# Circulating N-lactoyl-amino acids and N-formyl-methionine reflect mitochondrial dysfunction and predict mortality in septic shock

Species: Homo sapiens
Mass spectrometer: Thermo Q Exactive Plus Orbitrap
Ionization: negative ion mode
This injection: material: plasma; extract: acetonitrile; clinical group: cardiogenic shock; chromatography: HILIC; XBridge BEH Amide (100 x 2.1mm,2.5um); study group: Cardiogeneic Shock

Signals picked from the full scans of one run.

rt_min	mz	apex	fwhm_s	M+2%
4.39	226.980	5.2e4	6	-
4.39	122.000	5.1e4	11	-
4.39	268.991	4.9e4	8	-
4.39	161.009	4.7e4	18	-
4.39	308.983	4.0e4	8	-
4.39	200.104	3.6e4	7	-
4.39	231.099	3.3e4	7	-
4.39	222.013	3.3e4	5	-
4.39	167.932	3.3e4	8	-
4.39	98.949	3.3e4	17	-
4.39	157.062	3.1e4	36	-
4.41	216.088	5.9e5	5	-
4.41	158.082	3.8e5	7	-
4.41	144.030	1.2e5	6	-
4.41	261.029	1.2e5	4	-
4.41	176.994	1.2e5	7	-
4.41	269.140	1.1e5	5	-
4.41	247.063	1.1e5	5	-
4.41	303.072	1.1e5	5	-
4.41	415.198	8.9e4	6	-
4.41	154.062	8.2e4	10	-
4.41	223.009	7.8e4	10	-
4.41	127.040	7.4e4	7	-
4.41	300.039	6.9e4	8	-
4.41	318.997	4.9e4	5	-
4.41	159.029	4.6e4	12	-
4.41	289.070	3.9e4	6	-
4.41	178.991	3.5e4	6	-
4.41	99.926	3.5e4	11	-
4.43	142.051	5.7e5	6	-
4.43	225.113	3.9e5	6	-
4.43	194.906	3.4e5	19	-
4.43	97.041	2.7e5	82	-
4.43	219.078	2.1e5	8	-
4.43	252.083	2.1e5	6	-
4.43	283.164	1.6e5	8	-
4.43	115.921	1.2e5	13	-
4.43	155.108	8.3e4	5	-
4.43	177.077	6.5e4	5	-
4.43	195.906	5.8e4	24	-
4.43	318.055	5.2e4	5	-
4.43	235.072	4.4e4	6	-
4.43	238.968	3.4e4	22	-
4.43	286.912	3.2e4	13	-
4.43	138.988	3.0e4	11	-
4.43	178.062	2.9e4	13	-
4.45	212.090	7.4e5	6	-
4.45	170.080	3.0e5	6	-
4.45	188.046	2.7e5	6	-
4.45	233.026	1.8e5	6	-
4.45	267.124	1.5e5	5	-
4.45	195.064	1.5e5	5	-
4.45	174.077	1.1e5	5	-
4.45	294.094	9.6e4	6	-
4.45	309.086	6.0e4	5	-
4.45	334.086	5.8e4	5	-
4.45	157.037	5.3e4	16	-
4.45	227.005	4.1e4	22	-
4.45	125.036	4.1e4	31	-
4.45	376.097	4.0e4	6	-
4.45	134.865	4.0e4	17	-
4.45	196.983	3.9e4	26	-
4.45	121.944	3.3e4	8	-
4.45	272.883	3.1e4	6	-
4.45	134.036	3.0e4	20	-
4.47	146.082	5.5e5	7	-
4.47	212.023	1.2e5	5	-
4.47	222.937	9.4e4	22	-
4.47	181.037	6.7e4	5	-
4.47	156.965	6.0e4	28	-
4.47	220.945	5.5e4	18	-
4.47	195.075	4.2e4	5	-
4.47	257.140	3.9e4	6	-
4.47	302.948	3.9e4	17	-
4.47	304.940	3.8e4	22	-
4.47	336.061	3.7e4	5	-
4.47	220.029	3.7e4	8	-
4.47	320.971	3.5e4	19	-
4.47	224.934	3.3e4	14	-
4.47	174.041	3.3e4	14	-
4.47	188.939	3.0e4	7	-
4.49	152.996	2.0e5	5	-
4.49	223.020	1.9e5	20	-
4.49	218.020	1.9e5	5	-
4.49	204.971	1.6e5	20	-
4.49	182.044	1.5e5	4	-
4.49	282.156	1.5e5	6	-
4.49	194.046	1.0e5	4	-
4.49	351.178	7.7e4	6	-
4.49	286.974	7.4e4	17	-
4.49	345.016	4.7e4	24	-
4.49	280.979	4.1e4	18	-
4.51	260.023	6.4e5	10	-
4.51	283.078	5.1e5	7	-
4.51	381.152	4.9e5	5	-
4.51	211.082	3.3e5	6	-
4.51	282.005	2.9e5	8	-
4.51	124.002	2.9e5	44	-
4.51	242.065	1.5e5	5	-
4.51	476.193	1.3e5	6	-
4.51	304.044	8.5e4	7	-
4.51	235.039	8.4e4	5	-
4.51	245.039	7.8e4	5	-
4.51	194.067	6.7e4	5	-
4.51	250.987	6.4e4	5	-
4.51	189.067	5.8e4	12	-
4.51	280.104	5.8e4	10	-
4.51	255.035	5.6e4	5	-
4.51	198.976	4.7e4	14	-
4.51	309.101	4.2e4	7	-
4.51	265.075	3.8e4	49	-
4.51	119.045	3.5e4	22	-
4.53	311.116	5.1e5	5	-
4.53	137.036	2.5e5	7	-
4.53	268.104	2.1e5	4	-
4.53	220.083	1.5e5	13	-
4.53	233.057	1.2e5	12	-
4.53	339.110	1.0e5	13	-
4.53	215.129	7.6e4	7	-
4.53	249.079	6.9e4	5	-
4.53	93.046	5.1e4	6	-
4.53	364.009	4.8e4	7	-
4.53	138.971	3.3e4	8	-
4.55	300.112	6.7e5	5	-
4.55	279.089	5.3e5	6	-
4.55	138.017	4.6e5	5	-
4.55	337.125	4.0e5	5	-
4.55	287.068	3.4e5	5	-
4.55	198.038	3.3e5	5	-
4.55	173.994	2.7e5	5	-
4.55	146.046	2.5e5	7	-
4.55	220.020	2.4e5	5	-
4.55	206.002	2.3e5	7	-
4.55	100.041	2.3e5	11	-
4.55	199.059	1.9e5	14	-
4.55	278.093	1.3e5	6	-
4.55	233.021	1.3e5	6	-
4.55	277.571	1.1e5	7	-
4.55	207.999	9.0e4	6	-
4.55	175.991	8.5e4	5	-
4.55	100.004	8.5e4	39	-
4.55	302.023	7.4e4	5	-
4.55	312.050	7.4e4	7	-
4.55	280.042	6.5e4	5	-
4.55	195.976	6.1e4	5	-
4.55	556.150	5.8e4	8	-
4.55	193.035	5.1e4	13	-
4.55	227.079	4.8e4	5	-
4.55	155.033	4.5e4	6	-
4.55	149.041	4.2e4	11	-
4.55	181.072	4.1e4	6	-
4.55	336.011	4.1e4	5	-
4.55	151.041	3.8e4	16	-
4.55	140.035	3.5e4	28	-
4.57	77.021	8.9e5	5	-
4.57	150.040	6.0e5	10	-
4.57	340.125	5.0e5	6	-
4.57	230.047	4.1e5	7	-
4.57	260.072	3.7e5	5	-
4.57	319.077	3.4e5	7	-
4.57	188.036	3.1e5	8	-
4.57	342.141	2.8e5	5	-
4.57	120.996	2.4e5	6	-
4.57	173.057	2.0e5	11	-
4.57	239.093	1.9e5	5	-
4.57	365.120	1.7e5	5	-
4.57	285.094	1.6e5	5	-
4.57	290.068	1.3e5	6	-
4.57	322.009	1.1e5	8	-
4.57	119.039	1.1e5	7	-
4.57	201.038	1.0e5	6	-
4.57	270.040	1.0e5	7	-
4.57	232.026	8.0e4	7	-
4.57	159.030	6.0e4	5	-
4.57	205.050	5.3e4	5	-
4.57	155.046	5.0e4	12	-
4.57	119.041	4.8e4	14	-
4.57	176.056	4.7e4	7	-
4.57	110.036	4.3e4	48	-
4.57	394.053	3.6e4	5	-
4.57	198.992	3.5e4	13	-
4.57	311.165	3.1e4	5	-
4.59	222.098	7.3e5	7	-
4.59	102.020	6.8e5	8	-
4.59	371.149	3.5e5	7	-
4.59	82.030	2.0e5	11	-
4.59	299.098	1.7e5	6	-
4.59	172.062	1.4e5	5	-
4.59	372.097	1.3e5	6	-
4.59	119.030	1.1e5	6	-
4.59	305.023	1.0e5	20	-
4.59	307.084	8.1e4	6	-
4.59	324.094	8.0e4	19	-
4.59	223.009	5.9e4	5	-
4.59	363.123	5.4e4	5	-
4.59	322.040	5.1e4	6	-
4.59	211.098	3.7e4	17	-
4.61	181.010	4.9e5	23	-
4.61	255.088	4.1e5	4	-
4.61	171.041	3.4e5	5	-
4.61	246.981	2.8e5	20	-
4.61	132.997	1.4e5	8	-
4.61	263.013	1.3e5	18	-
4.61	259.013	1.3e5	5	-
4.61	147.066	1.3e5	6	-
4.61	303.669	9.7e4	5	-
4.61	328.984	9.6e4	22	-
4.61	331.071	9.1e4	10	-
4.61	262.955	7.8e4	7	-
4.61	132.030	7.2e4	12	-
4.61	148.050	5.6e4	6	-
4.61	154.037	4.4e4	12	-
4.61	187.097	4.2e4	24	-
4.61	301.060	3.5e4	6	-
4.61	152.006	3.2e4	7	-
4.61	164.065	3.1e4	17	-
4.63	157.025	3.7e5	5	-
4.63	113.036	2.1e5	5	-
4.63	244.032	1.8e5	6	-
4.63	215.104	1.8e5	11	-
4.63	296.099	1.5e5	11	-
4.63	286.079	1.5e5	6	-
4.63	113.061	1.3e5	6	-
4.63	298.097	1.1e5	5	-
4.63	180.059	9.8e4	6	-
4.63	182.989	8.4e4	8	-
4.63	365.018	6.3e4	5	-
4.63	127.051	4.0e4	15	-
4.63	122.036	3.2e4	28	-
4.63	104.007	2.9e4	13	-
4.65	99.007	6.6e5	12	-
4.65	94.981	4.1e5	7	-
4.65	119.017	3.4e5	32	-
4.65	141.067	3.1e5	6	-
4.65	100.986	2.2e5	8	-
4.65	102.056	2.1e5	6	-
4.65	178.072	1.6e5	6	-
4.65	283.030	1.6e5	6	-
4.65	156.053	1.4e5	14	-
4.65	326.125	1.2e5	6	-
4.65	164.978	1.1e5	8	-
4.65	142.996	8.7e4	8	-
4.65	145.062	7.5e4	6	-
4.65	144.975	7.4e4	5	-
4.65	152.048	7.4e4	6	-
4.65	187.109	6.3e4	13	-
4.65	302.661	5.9e4	5	-
4.65	173.082	5.5e4	12	-
4.65	217.119	5.4e4	5	-
4.67	198.114	2.7e5	5	-
4.67	332.145	7.3e4	7	-
4.67	76.970	6.0e4	7	-
4.67	236.065	5.7e4	5	-
4.67	210.077	5.1e4	5	-
4.67	185.093	5.0e4	5	-
4.67	325.077	4.6e4	5	-
4.67	192.088	3.5e4	14	-
4.69	103.004	7.4e5	44	-
4.69	213.113	3.6e5	6	-
4.69	375.152	2.6e5	5	-
4.69	159.066	1.5e5	6	-
4.69	221.951	1.3e5	5	-
4.69	209.067	6.7e4	9	-
4.71	204.014	6.8e5	6	-
4.71	490.208	2.0e5	7	-
4.71	111.031	1.7e5	5	-
4.71	266.014	1.7e5	6	-
4.71	286.017	1.7e5	6	-
4.71	346.038	1.0e5	5	-
4.71	368.020	6.3e4	5	-
4.71	209.057	5.2e4	12	-
4.71	225.996	3.6e4	8	-
4.73	256.059	5.8e5	7	31
4.73	226.058	1.8e5	7	-
4.73	283.078	1.5e5	6	-
4.73	469.056	1.2e5	9	-
4.73	142.087	1.1e5	8	-
4.73	244.006	8.9e4	11	-
4.73	173.093	6.5e4	6	-
4.75	85.005	5.8e5	41	-
4.75	624.339	5.3e5	5	-
4.75	284.579	3.0e5	5	-
4.75	199.098	2.1e5	5	-
4.75	403.122	2.0e5	6	-
4.75	570.165	1.8e5	6	-
4.75	201.113	1.4e5	6	-
4.75	504.132	1.2e5	8	-
4.75	182.112	9.7e4	14	-
4.75	189.077	9.0e4	12	-
4.75	297.146	8.8e4	7	-
4.75	565.302	8.4e4	5	-
4.75	467.091	8.3e4	8	-
4.75	344.073	8.2e4	8	-
4.75	481.158	7.5e4	5	-
4.75	278.044	6.2e4	8	-
4.75	323.161	5.8e4	6	-
4.75	205.119	5.6e4	7	-
4.75	247.040	5.4e4	8	-
4.75	592.147	4.5e4	5	-
4.75	401.157	4.0e4	5	-
4.77	383.123	3.5e5	6	-
4.77	673.192	3.1e5	6	-
4.77	214.102	3.0e5	6	-
4.77	466.205	2.9e5	5	-
4.77	112.015	2.8e5	11	-
4.77	343.188	2.4e5	6	-
4.77	171.041	2.3e5	6	-
4.77	122.000	2.2e5	8	-
4.77	356.099	2.1e5	6	-
4.77	322.065	1.9e5	6	-
4.77	163.040	1.8e5	6	-
4.77	464.240	1.8e5	5	-
4.77	671.227	1.0e5	5	-
4.77	397.116	1.0e5	6	-
4.77	588.144	1.0e5	6	-
4.77	181.064	9.8e4	6	-
4.77	339.056	8.7e4	9	-
4.77	405.104	8.0e4	6	-
4.77	107.050	7.6e4	5	-
4.77	305.039	6.5e4	6	-
4.77	106.044	6.0e4	5	-
4.77	93.035	5.8e4	6	-
4.77	606.083	4.9e4	5	-
4.77	548.209	4.0e4	5	-
4.77	233.155	3.8e4	30	-
4.77	171.020	3.7e4	30	-
4.77	199.072	3.5e4	7	-
4.77	447.009	3.3e4	7	-
4.77	74.033	3.2e4	11	-
4.79	262.070	6.2e5	8	-
4.79	365.071	5.8e5	7	-
4.79	360.130	5.2e5	6	-
4.79	111.031	3.3e5	6	-
4.79	403.027	2.6e5	8	-
4.79	590.109	2.6e5	7	-
4.79	140.023	1.7e5	9	-
4.79	202.049	1.4e5	9	-
4.79	608.048	1.3e5	7	-
4.79	166.003	1.2e5	8	-
4.79	401.062	9.6e4	7	-
4.79	119.050	7.9e4	6	-
4.79	208.062	6.4e4	6	-
4.79	541.265	5.4e4	7	-
4.79	443.046	4.6e4	6	-
4.79	138.020	3.6e4	31	-
4.79	245.054	3.4e4	6	-
4.81	592.074	9.0e5	8	-
4.81	264.035	4.7e5	12	-
4.81	82.954	4.3e5	22	-
4.81	797.096	1.5e5	6	-
4.81	445.012	1.2e5	7	-
4.81	238.025	9.5e4	8	-
4.81	409.035	9.0e4	8	-
4.81	267.010	8.6e4	9	-
4.81	217.083	7.7e4	8	-
4.81	324.073	6.4e4	13	-
4.81	284.052	5.7e4	7	-
4.81	236.002	4.7e4	5	-
4.81	88.988	3.7e4	14	-
4.81	612.227	3.6e4	5	-
4.81	166.029	3.3e4	5	-
4.81	158.939	3.3e4	11	-
4.83	531.109	4.1e5	5	-
4.83	239.991	3.3e5	11	-
4.83	736.131	2.2e5	5	-
4.83	509.127	2.0e5	6	-
4.83	165.023	1.7e5	8	-
4.83	221.951	1.3e5	8	-
4.83	241.988	1.1e5	9	-
4.83	171.066	9.1e4	6	-
4.83	404.990	7.6e4	7	-
4.83	277.074	5.4e4	7	-
4.83	181.000	3.0e4	8	-
4.83	365.089	3.0e4	5	-
4.85	134.028	3.6e5	6	-
4.85	197.082	3.5e5	6	-
4.85	339.092	2.7e5	9	-
4.85	348.070	2.2e5	5	-
4.85	534.050	2.0e5	4	-
4.85	136.007	1.4e5	7	-
4.85	514.137	1.1e5	7	-
4.85	506.152	1.1e5	6	-
4.85	218.033	1.1e5	6	-
4.85	189.088	9.7e4	6	-
4.85	218.103	7.1e4	5	-
4.85	124.040	5.2e4	14	-
4.85	114.935	4.0e4	15	-
4.87	451.103	7.3e5	5	-
4.87	198.075	6.7e5	7	-
4.87	296.135	4.3e5	6	-
4.87	473.085	3.9e5	5	-
4.87	144.066	3.0e5	7	-
4.87	145.014	1.8e5	14	-
4.87	255.133	1.8e5	5	-
4.87	136.892	1.7e5	7	-
4.87	150.056	1.7e5	6	-
4.87	346.966	1.3e5	6	-
4.87	327.063	1.3e5	8	-
4.87	156.064	1.3e5	6	-
4.87	194.906	1.3e5	15	-
